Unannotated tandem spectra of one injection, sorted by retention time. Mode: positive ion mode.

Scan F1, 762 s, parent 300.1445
- (159.1220 106)
- (183.0358 52)
- (195.1657 31)
- (200.0860 74)
- (213.2573 55)
- (214.1171 64)
- (232.2747 31)
- (240.7469 58)
- (243.1367 65)
- (256.1918 36)
- (265.1446 82)
- (282.2623 999)
- (283.1569 742)

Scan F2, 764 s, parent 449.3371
- (106.8734 821)
- (123.8519 784)
- (226.9584 849)
- (229.0905 753)
- (271.7428 747)
- (352.4044 921)
- (416.7465 999)

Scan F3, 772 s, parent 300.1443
- (244.2993 73)
- (280.1748 71)
- (281.1085 130)
- (282.3519 999)
- (283.2610 429)

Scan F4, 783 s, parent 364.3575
- (83.0630 72)
- (100.0664 830)
- (149.1573 44)
- (163.1404 47)
- (168.0869 82)
- (182.1109 91)
- (196.1426 139)
- (210.1290 144)
- (224.1754 132)
- (238.2098 111)
- (247.2059 343)
- (252.2820 121)
- (265.2410 216)
- (266.2351 97)
- (280.2666 163)
- (282.2844 999)
- (294.2853 134)
- (308.3031 141)

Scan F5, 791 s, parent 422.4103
- (158.1309 291)
- (239.2256 367)
- (253.0789 298)
- (254.2894 262)
- (266.9009 230)
- (286.1223 195)
- (300.3625 172)
- (306.9177 713)
- (316.7103 208)
- (336.3291 180)
- (362.4471 233)
- (365.1280 652)
- (377.4144 704)
- (384.0892 251)
- (391.3672 179)
- (404.3742 999)
- (405.2749 872)
- (406.4710 194)

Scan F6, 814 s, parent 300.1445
- (102.0472 74)
- (159.9283 121)
- (183.1832 186)
- (198.7811 190)
- (216.1454 82)
- (218.1489 81)
- (225.1059 38)
- (228.2576 48)
- (229.2384 131)
- (232.1404 90)
- (243.0561 113)
- (247.1863 115)
- (254.1967 80)
- (254.9785 109)
- (256.1368 142)
- (264.2819 243)
- (273.2643 135)
- (282.2974 999)

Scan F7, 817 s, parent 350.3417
- (86.0511 36)
- (115.0672 22)
- (143.0233 62)
- (144.0533 62)
- (171.0588 999)
- (217.2385 27)
- (218.0970 940)
- (332.2843 41)

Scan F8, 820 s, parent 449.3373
- (142.1197 790)
- (220.0412 999)
- (266.9930 841)
- (380.6840 786)
- (400.2727 956)
- (422.7393 896)

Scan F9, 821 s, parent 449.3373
- (142.0843 96)
- (290.3234 168)
- (291.2589 291)
- (348.0419 79)
- (364.3557 96)
- (367.3604 103)
- (371.3289 80)
- (375.3873 122)
- (377.0883 81)
- (389.1099 244)
- (396.4453 74)
- (405.3049 75)
- (411.3581 136)
- (413.3695 173)
- (431.4224 999)
- (432.5034 243)
- (438.3705 111)
- (441.0925 100)

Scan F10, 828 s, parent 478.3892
- (240.9801 37)
- (307.1135 25)
- (329.8024 22)
- (358.1242 25)
- (363.1093 23)
- (372.7716 39)
- (389.7274 48)
- (391.2904 999)
- (392.9846 26)
- (405.4697 25)
- (418.2382 72)
- (420.2018 79)
- (421.0106 23)
- (440.4920 22)
- (442.4718 22)
- (460.4290 163)
- (461.2570 127)
- (470.3865 22)

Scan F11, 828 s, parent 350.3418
- (86.0935 35)
- (115.0588 25)
- (143.0522 57)
- (144.0775 69)
- (171.0780 963)
- (218.1252 999)
- (332.2549 30)

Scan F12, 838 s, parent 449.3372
- (85.0381 108)
- (100.1026 97)
- (141.0786 265)
- (289.3028 95)
- (290.2959 257)
- (291.1985 112)
- (308.2637 125)
- (313.2787 193)
- (324.3965 549)
- (364.7746 97)
- (393.3032 161)
- (403.9721 103)
- (407.4225 179)
- (413.2906 163)
- (419.4725 150)
- (431.4990 999)
- (438.4621 124)
- (439.4826 134)

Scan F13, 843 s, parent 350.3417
- (86.0768 36)
- (143.0651 74)
- (144.1018 48)
- (171.0942 913)
- (218.1705 999)
- (332.3860 28)

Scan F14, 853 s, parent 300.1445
- (111.0122 37)
- (123.0968 46)
- (169.0700 90)
- (210.1199 83)
- (212.2252 135)
- (229.1571 25)
- (232.2755 47)
- (240.1808 121)
- (242.1291 146)
- (245.1571 64)
- (254.1098 64)
- (256.2195 113)
- (264.2681 48)
- (270.1761 95)
- (282.3105 999)
- (283.2209 165)
- (283.9297 65)

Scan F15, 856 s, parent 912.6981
- (227.2009 999)
- (255.2322 997)

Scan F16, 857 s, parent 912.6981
- (227.1929 641)
- (227.8905 37)
- (255.2243 999)
- (271.2813 21)
- (299.2515 28)
- (359.2770 24)
- (792.6189 21)
- (895.7030 76)

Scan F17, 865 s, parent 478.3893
- (240.9349 30)
- (279.3512 27)
- (311.3009 78)
- (360.3036 74)
- (361.4103 29)
- (390.7413 205)
- (391.4350 999)
- (394.7444 24)
- (402.3057 25)
- (405.2363 30)
- (412.4419 27)
- (420.3889 92)
- (433.4509 293)
- (435.3054 34)
- (436.2816 26)
- (442.6634 52)
- (461.5335 46)
- (467.7583 39)

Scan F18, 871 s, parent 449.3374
- (85.0598 90)
- (249.2475 134)
- (290.3645 98)
- (291.2162 225)
- (317.3798 81)
- (324.3063 999)
- (324.9319 129)
- (330.9927 79)
- (351.4363 83)
- (367.2644 85)
- (389.3243 183)
- (393.6706 77)
- (405.2314 74)
- (413.4452 221)
- (421.0678 89)
- (431.5213 770)
- (433.2911 78)
- (438.4315 201)

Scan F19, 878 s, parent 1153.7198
- (265.2931 357)
- (487.4391 230)
- (506.5148 308)
- (616.8802 241)
- (756.6075 258)
- (797.3676 375)
- (846.8710 529)
- (869.1356 413)
- (877.3499 253)
- (1011.7714 228)
- (1037.0145 483)
- (1080.4639 291)
- (1095.3917 264)
- (1096.7344 442)
- (1116.0450 325)
- (1117.8387 999)
- (1123.1534 375)
- (1135.8927 349)

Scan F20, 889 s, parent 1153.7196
- (421.0715 432)
- (761.2156 444)
- (773.8593 420)
- (797.5406 446)
- (817.9073 436)
- (818.8262 999)
- (819.6208 984)
- (825.5735 544)
- (850.2190 559)
- (897.6406 595)
- (975.8896 769)
- (1014.4693 671)
- (1037.3291 750)
- (1039.9797 643)
- (1079.4167 812)
- (1095.4222 814)
- (1096.6885 520)
- (1116.5326 421)

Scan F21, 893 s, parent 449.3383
- (137.1620 48)
- (146.9447 49)
- (149.0236 66)
- (229.0908 41)
- (264.2318 48)
- (365.7166 59)
- (376.2150 223)
- (404.2083 999)
- (432.1521 64)

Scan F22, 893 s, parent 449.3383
- (141.1534 80)
- (142.1408 35)
- (289.1678 41)
- (290.2062 152)
- (291.1294 59)
- (308.3793 97)
- (309.2435 72)
- (313.1440 34)
- (333.2349 22)
- (361.7259 25)
- (377.4636 25)
- (391.1077 39)
- (393.3138 20)
- (404.2690 999)
- (405.2188 68)
- (431.4992 165)
- (432.4599 34)
- (440.3841 40)

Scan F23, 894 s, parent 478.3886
- (149.0860 45)
- (287.2850 28)
- (358.1050 56)
- (390.7159 115)
- (391.3549 999)
- (393.1942 40)
- (409.7617 33)
- (417.7131 34)
- (420.4462 118)
- (422.2576 28)
- (433.4008 788)
- (434.3606 42)
- (436.1888 42)
- (442.2068 32)
- (447.4158 40)
- (460.5653 219)
- (461.4119 226)
- (465.7365 29)

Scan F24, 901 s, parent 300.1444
- (99.0104 91)
- (106.1410 77)
- (155.1820 84)
- (186.2094 79)
- (199.1180 76)
- (225.1658 126)
- (226.1176 74)
- (239.2628 39)
- (242.1170 127)
- (244.0097 67)
- (245.2331 159)
- (254.2785 100)
- (263.9183 65)
- (273.2914 287)
- (282.3427 999)
- (283.2979 860)

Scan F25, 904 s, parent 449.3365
- (85.1114 251)
- (141.0432 343)
- (143.1826 103)
- (149.1056 157)
- (290.2227 650)
- (291.2633 459)
- (308.2925 342)
- (309.2928 612)
- (332.9824 109)
- (355.3359 101)
- (359.3215 100)
- (362.4174 128)
- (391.7850 104)
- (407.4688 97)
- (413.2974 199)
- (423.0317 129)
- (431.3612 999)
- (432.3771 382)

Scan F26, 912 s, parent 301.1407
- (146.1753 53)
- (149.0221 110)
- (171.0459 172)
- (186.2265 304)
- (218.9481 77)
- (225.2299 208)
- (231.2817 452)
- (240.2983 999)
- (241.1044 138)
- (242.2780 275)
- (245.1856 262)
- (258.3242 168)
- (265.2567 133)
- (283.3105 772)
- (284.3158 407)

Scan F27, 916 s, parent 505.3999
- (257.2651 130)
- (267.2634 175)
- (318.1755 125)
- (336.3102 169)
- (351.6522 779)
- (369.3391 190)
- (385.1948 173)
- (387.3674 181)
- (389.4686 312)
- (419.4820 147)
- (420.7690 155)
- (445.2529 512)
- (447.4697 251)
- (454.9590 156)
- (463.3305 155)
- (469.2059 304)
- (488.5510 999)
- (496.9414 251)

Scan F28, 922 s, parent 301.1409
- (115.0423 41)
- (139.0975 92)
- (157.1418 75)
- (159.1430 70)
- (199.2079 46)
- (215.0856 47)
- (231.2086 51)
- (245.0145 285)
- (255.3208 123)
- (266.2945 117)
- (269.3156 75)
- (277.9539 35)
- (283.3452 999)

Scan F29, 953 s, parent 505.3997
- (135.0202 48)
- (155.1892 42)
- (239.2148 129)
- (249.2272 81)
- (267.1078 101)
- (311.9555 73)
- (313.3222 100)
- (340.0413 49)
- (371.4522 253)
- (384.1864 83)
- (398.4637 229)
- (437.3593 217)
- (446.2631 81)
- (448.2812 75)
- (469.1688 158)
- (487.4929 999)
- (488.4831 77)
- (497.0338 110)

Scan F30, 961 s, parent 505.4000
- (174.1346 162)
- (268.2177 158)
- (283.2362 462)
- (329.2047 258)
- (354.6808 134)
- (357.3893 171)
- (375.2976 152)
- (378.3759 157)
- (390.2131 164)
- (399.1939 190)
- (408.1187 169)
- (415.7033 999)
- (432.1301 167)
- (445.2806 224)
- (447.4352 385)
- (449.5027 98)
- (488.4916 629)
- (496.3260 427)

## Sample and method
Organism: Homo sapiens
Acquired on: LTQ Orbitrap Velos
Strain: HEK293T cell line
Method: positive ion mode lipidomics, LC-MS/MS
Material: cultured cells (lipid extract)
Genotype: ZIKV NS4B expression
Study: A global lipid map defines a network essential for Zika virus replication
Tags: lipidomics, Zika virus
Repository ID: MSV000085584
